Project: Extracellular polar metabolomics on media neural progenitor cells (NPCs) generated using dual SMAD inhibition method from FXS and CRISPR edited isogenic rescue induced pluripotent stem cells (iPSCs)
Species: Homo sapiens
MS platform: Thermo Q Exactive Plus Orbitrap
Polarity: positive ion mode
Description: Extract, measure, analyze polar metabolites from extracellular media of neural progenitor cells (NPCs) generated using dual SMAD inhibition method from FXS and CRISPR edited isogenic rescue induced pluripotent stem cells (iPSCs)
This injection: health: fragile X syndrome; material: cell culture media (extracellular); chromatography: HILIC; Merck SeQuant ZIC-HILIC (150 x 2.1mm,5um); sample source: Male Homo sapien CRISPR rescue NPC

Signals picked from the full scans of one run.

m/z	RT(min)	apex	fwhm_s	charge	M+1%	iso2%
124.087	3.45	3.5e6	23	-	-	-
131.118	3.45	3.0e6	31	1	7	-
113.108	3.45	2.4e6	83	-	-	-
130.086	3.45	8.1e5	27	-	-	-
125.071	3.48	2.4e6	34	-	-	-
91.055	3.57	6.9e5	11	-	-	-
127.123	3.62	2.8e6	59	1	10	-
74.097	3.62	2.6e6	34	-	-	-
134.060	3.62	1.3e6	6	-	-	-
121.040	3.64	9.2e5	16	-	-	-
141.102	3.64	6.9e5	77	1	11	-
124.087	3.67	3.4e6	7	-	-	-
157.170	3.67	5.8e5	30	-	-	-
139.050	3.67	5.1e5	22	-	-	-
146.027	3.69	5.3e5	19	-	-	-
170.081	3.72	1.2e8	16	1	9	1
152.070	3.72	2.0e7	16	1	8	-
134.060	3.72	3.5e6	13	1	8	-
124.076	3.74	8.2e5	16	-	-	-
321.130	3.74	6.2e5	106	-	-	-
171.078	3.74	5.2e5	14	-	-	-
102.128	3.76	5.5e5	137	-	-	-
124.087	3.79	3.2e6	6	-	-	-
104.071	3.81	1.4e6	9	-	-	-
150.055	3.83	1.2e6	16	1	12	-
168.065	3.86	8.7e5	17	-	-	-
150.112	4.07	2.0e6	20	1	7	-
126.055	4.27	2.7e6	149	-	-	-
222.116	4.27	2.3e6	19	1	11	6
159.149	4.34	1.0e6	14	1	9	-
124.087	4.36	4.5e6	60	-	-	-
125.071	4.36	2.8e6	95	-	-	-
127.087	4.36	7.9e5	117	-	-	-
98.072	4.36	6.0e5	136	-	-	-
119.090	4.39	8.9e5	126	-	-	-
74.097	4.41	4.0e6	46	-	-	-
145.133	4.41	7.8e5	118	-	-	-
105.102	4.43	3.6e6	69	-	-	-
189.123	4.43	1.5e6	34	-	-	-
166.097	4.43	7.2e5	126	-	-	-
